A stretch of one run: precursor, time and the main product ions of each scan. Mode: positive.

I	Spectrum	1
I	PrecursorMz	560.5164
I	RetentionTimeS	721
M/Z & rel. int. \\
261.1357 & 0.24 \\
263.0436 & 0.18 \\
305.2297 & 0.17 \\
311.1506 & 0.19 \\
321.1479 & 0.16 \\
330.1154 & 0.35 \\
331.1388 & 0.22 \\
332.1296 & 0.79 \\
375.1444 & 0.22 \\
389.1986 & 0.18 \\
391.2251 & 0.28 \\
401.2654 & 0.26 \\
409.2837 & 0.22 \\
410.2525 & 0.26 \\
414.2610 & 0.18 \\
427.2450 & 0.65 \\
428.2219 & 0.29 \\
439.3640 & 0.41 \\
479.3485 & 0.31 \\
501.3477 & 0.37 \\
513.0297 & 0.20 \\
513.4011 & 0.28 \\
514.2327 & 0.47 \\
516.1841 & 0.20 \\
518.3251 & 0.18 \\
520.1055 & 0.27 \\
523.1675 & 0.32 \\
524.2427 & 0.24 \\
525.2910 & 0.31 \\
526.2359 & 0.21 \\
536.9974 & 0.17 \\
540.2490 & 0.22 \\
541.3314 & 0.92 \\
542.3326 & 1.00 \\
543.2494 & 0.71 \\
544.3367 & 0.28 \\
$$$$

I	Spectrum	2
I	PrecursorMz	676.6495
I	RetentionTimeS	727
M/Z & rel. int. \\
218.0775 & 0.13 \\
218.9967 & 0.02 \\
232.1317 & 0.11 \\
236.2554 & 0.02 \\
336.1328 & 1.00 \\
337.0960 & 0.19 \\
339.2102 & 0.02 \\
350.1719 & 0.53 \\
351.2201 & 0.06 \\
352.4297 & 0.02 \\
354.1553 & 0.09 \\
368.2010 & 0.08 \\
397.1162 & 0.02 \\
449.1981 & 0.12 \\
450.2422 & 0.02 \\
463.2372 & 0.22 \\
464.2116 & 0.05 \\
481.2693 & 0.03 \\
482.2592 & 0.03 \\
549.2396 & 0.57 \\
550.2390 & 0.14 \\
563.2366 & 0.98 \\
564.2551 & 0.32 \\
565.1882 & 0.04 \\
576.3221 & 0.02 \\
632.2966 & 0.03 \\
$$$$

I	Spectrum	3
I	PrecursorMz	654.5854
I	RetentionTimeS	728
M/Z & rel. int. \\
186.1411 & 0.12 \\
196.1223 & 0.82 \\
210.1222 & 1.00 \\
211.1527 & 0.16 \\
214.0762 & 0.50 \\
215.1359 & 0.06 \\
228.0796 & 0.17 \\
233.1781 & 0.06 \\
329.2090 & 0.06 \\
340.1183 & 0.06 \\
383.3655 & 0.06 \\
409.0843 & 0.05 \\
427.2508 & 0.14 \\
428.1091 & 0.05 \\
429.1868 & 0.11 \\
432.1648 & 0.05 \\
441.2562 & 0.22 \\
442.2130 & 0.07 \\
459.0787 & 0.06 \\
473.0219 & 0.08 \\
484.9602 & 0.07 \\
497.2093 & 0.05 \\
527.2675 & 0.27 \\
528.3364 & 0.06 \\
541.1600 & 0.22 \\
541.3672 & 0.07 \\
542.1728 & 0.15 \\
569.2603 & 0.08 \\
617.4186 & 0.08 \\
626.3183 & 0.19 \\
627.3269 & 0.08 \\
635.2782 & 0.09 \\
636.1702 & 0.07 \\
636.5134 & 0.06 \\
637.4402 & 0.08 \\
644.2721 & 0.05 \\
$$$$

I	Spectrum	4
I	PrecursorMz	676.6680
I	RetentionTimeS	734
M/Z & rel. int. \\
218.1223 & 0.11 \\
232.0658 & 0.14 \\
236.1294 & 0.28 \\
294.0788 & 0.15 \\
336.1392 & 0.97 \\
337.1435 & 0.18 \\
350.1577 & 0.54 \\
351.1245 & 0.14 \\
354.1676 & 0.11 \\
368.1678 & 0.16 \\
391.1484 & 0.06 \\
405.1974 & 0.09 \\
449.2357 & 0.25 \\
461.2605 & 0.09 \\
463.2594 & 0.32 \\
464.2300 & 0.07 \\
481.2043 & 0.36 \\
482.2439 & 0.07 \\
505.2534 & 0.07 \\
549.2281 & 0.61 \\
550.0841 & 0.07 \\
563.2500 & 1.00 \\
564.2918 & 0.34 \\
565.2842 & 0.13 \\
595.3374 & 0.07 \\
629.2984 & 0.07 \\
630.4126 & 0.18 \\
631.2321 & 0.08 \\
632.2876 & 0.19 \\
633.3511 & 0.09 \\
656.3679 & 0.22 \\
657.2261 & 0.25 \\
657.4178 & 0.10 \\
658.4361 & 0.13 \\
659.3334 & 0.16 \\
660.3629 & 0.12 \\
$$$$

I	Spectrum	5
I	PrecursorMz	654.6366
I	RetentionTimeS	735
M/Z & rel. int. \\
196.2199 & 0.16 \\
210.1442 & 0.32 \\
327.9185 & 0.14 \\
358.1364 & 0.16 \\
369.0770 & 0.16 \\
371.1137 & 0.15 \\
372.1488 & 0.12 \\
400.2740 & 0.12 \\
427.1287 & 0.21 \\
459.2620 & 0.78 \\
482.1841 & 0.13 \\
509.1999 & 0.12 \\
510.4049 & 0.12 \\
513.1643 & 0.13 \\
525.3357 & 0.23 \\
527.2675 & 0.21 \\
528.2696 & 0.13 \\
541.1969 & 0.12 \\
568.4735 & 0.15 \\
592.3632 & 0.16 \\
593.2551 & 0.12 \\
597.3959 & 0.18 \\
607.1812 & 0.13 \\
609.3054 & 0.15 \\
611.3584 & 0.14 \\
617.2749 & 0.24 \\
618.2656 & 0.16 \\
619.1566 & 0.20 \\
632.8019 & 0.13 \\
633.6808 & 0.12 \\
634.5651 & 0.13 \\
635.1751 & 0.47 \\
635.4363 & 0.30 \\
636.3938 & 1.00 \\
637.3806 & 1.00 \\
638.3761 & 0.81 \\
$$$$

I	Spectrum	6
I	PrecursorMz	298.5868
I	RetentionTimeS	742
M/Z & rel. int. \\
110.8666 & 0.07 \\
112.9024 & 0.12 \\
123.1467 & 0.09 \\
124.1155 & 0.27 \\
125.0702 & 0.15 \\
127.1298 & 0.12 \\
133.0532 & 0.20 \\
139.0950 & 0.25 \\
151.0216 & 0.07 \\
173.1530 & 0.20 \\
175.2036 & 0.29 \\
183.1946 & 0.15 \\
200.1781 & 0.10 \\
210.2418 & 0.24 \\
223.1161 & 0.07 \\
227.0027 & 0.20 \\
229.2093 & 0.18 \\
239.1470 & 0.07 \\
241.0844 & 0.26 \\
247.1690 & 0.16 \\
248.2404 & 0.28 \\
255.0976 & 0.64 \\
257.1467 & 0.09 \\
269.2404 & 0.14 \\
270.2720 & 0.39 \\
271.0534 & 0.14 \\
279.2246 & 1.00 \\
279.7057 & 0.07 \\
280.1268 & 0.47 \\
281.1788 & 0.15 \\
282.1467 & 0.11 \\
$$$$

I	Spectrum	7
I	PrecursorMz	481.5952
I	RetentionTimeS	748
M/Z & rel. int. \\
355.1978 & 1.00 \\
356.1907 & 0.20 \\
453.3437 & 0.18 \\
$$$$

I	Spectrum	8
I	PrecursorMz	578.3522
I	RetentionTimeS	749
M/Z & rel. int. \\
171.1029 & 0.04 \\
236.0311 & 1.00 \\
237.0433 & 0.14 \\
238.0936 & 0.07 \\
239.1314 & 0.04 \\
250.9978 & 0.05 \\
294.1035 & 0.16 \\
303.1311 & 0.04 \\
313.2237 & 0.04 \\
331.2171 & 0.04 \\
338.9289 & 0.03 \\
391.0750 & 0.05 \\
393.3089 & 0.03 \\
397.2689 & 0.06 \\
405.1411 & 0.03 \\
411.6858 & 0.04 \\
414.2058 & 0.04 \\
415.3412 & 0.13 \\
421.1378 & 0.03 \\
430.2756 & 0.04 \\
449.3788 & 0.03 \\
463.3217 & 0.03 \\
504.6143 & 0.04 \\
531.2573 & 0.03 \\
532.3209 & 0.12 \\
535.4747 & 0.03 \\
537.0936 & 0.05 \\
542.4570 & 0.04 \\
547.2802 & 0.05 \\
550.4756 & 0.06 \\
558.3465 & 0.04 \\
560.4092 & 0.12 \\
561.3365 & 0.13 \\
562.3979 & 0.04 \\
568.2273 & 0.09 \\
568.5978 & 0.03 \\
$$$$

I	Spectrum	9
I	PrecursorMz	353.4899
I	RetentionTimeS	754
M/Z & rel. int. \\
135.1155 & 0.54 \\
167.1161 & 0.19 \\
175.0531 & 0.27 \\
183.9594 & 0.17 \\
189.1468 & 0.07 \\
193.2076 & 0.05 \\
212.1618 & 0.16 \\
217.1779 & 0.11 \\
235.1473 & 0.31 \\
255.2721 & 0.17 \\
265.0478 & 0.03 \\
266.2098 & 0.09 \\
267.1155 & 0.12 \\
279.1470 & 0.05 \\
284.2875 & 0.39 \\
285.1877 & 0.21 \\
293.0525 & 0.04 \\
304.0522 & 0.05 \\
306.2402 & 0.09 \\
308.2659 & 0.06 \\
311.0217 & 0.07 \\
314.1468 & 0.18 \\
319.1458 & 0.04 \\
320.1136 & 0.19 \\
322.2398 & 0.07 \\
324.3190 & 0.37 \\
325.3970 & 0.12 \\
334.0644 & 1.00 \\
334.2817 & 0.09 \\
335.2151 & 0.64 \\
$$$$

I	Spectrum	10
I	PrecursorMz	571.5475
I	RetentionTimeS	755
M/Z & rel. int. \\
251.0638 & 0.34 \\
252.0804 & 0.05 \\
343.1726 & 1.00 \\
344.1420 & 0.14 \\
513.4175 & 0.02 \\
552.2565 & 0.02 \\
553.2845 & 0.05 \\
554.4852 & 0.02 \\
561.3660 & 0.02 \\
$$$$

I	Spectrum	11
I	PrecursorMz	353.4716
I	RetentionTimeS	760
M/Z & rel. int. \\
156.9692 & 0.36 \\
172.0682 & 0.28 \\
198.2402 & 0.32 \\
201.1156 & 0.54 \\
214.8035 & 0.29 \\
237.1912 & 0.38 \\
264.2025 & 0.28 \\
268.1156 & 0.46 \\
272.8978 & 0.31 \\
282.2406 & 0.35 \\
296.0531 & 0.45 \\
317.1263 & 0.48 \\
321.0164 & 0.31 \\
322.2412 & 0.46 \\
334.1418 & 1.00 \\
334.4121 & 0.84 \\
335.0263 & 0.26 \\
335.3113 & 0.95 \\
336.1121 & 0.86 \\
$$$$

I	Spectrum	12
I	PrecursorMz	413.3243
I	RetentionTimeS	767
M/Z & rel. int. \\
145.0909 & 0.05 \\
157.0724 & 0.09 \\
163.0253 & 0.04 \\
173.0938 & 0.04 \\
175.0882 & 0.04 \\
185.1128 & 0.03 \\
199.1808 & 0.04 \\
212.1784 & 0.04 \\
225.1348 & 0.03 \\
240.2800 & 0.13 \\
245.0950 & 0.10 \\
253.2117 & 0.05 \\
257.1640 & 0.04 \\
259.0173 & 0.03 \\
269.1384 & 0.06 \\
273.0165 & 0.04 \\
285.1583 & 0.05 \\
287.0963 & 0.08 \\
299.1816 & 0.03 \\
301.0773 & 0.04 \\
309.1627 & 0.03 \\
315.0721 & 0.03 \\
323.1761 & 0.03 \\
353.2701 & 0.03 \\
365.2803 & 0.08 \\
366.2852 & 0.04 \\
367.2779 & 0.04 \\
375.2111 & 0.05 \\
377.2563 & 0.03 \\
383.3146 & 0.07 \\
385.3221 & 0.03 \\
393.2750 & 1.00 \\
394.2649 & 0.35 \\
395.2520 & 0.14 \\
396.2702 & 0.05 \\
404.2420 & 0.04 \\
$$$$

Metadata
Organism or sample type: Fungi
Acquired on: amaZon X
Preparation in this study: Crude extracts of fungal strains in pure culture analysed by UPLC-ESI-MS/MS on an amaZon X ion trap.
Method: UPLC-ESI-MS/MS, amaZon X
Material: crude extract of pure fungal culture
Setting: root endosphere isolate
Project: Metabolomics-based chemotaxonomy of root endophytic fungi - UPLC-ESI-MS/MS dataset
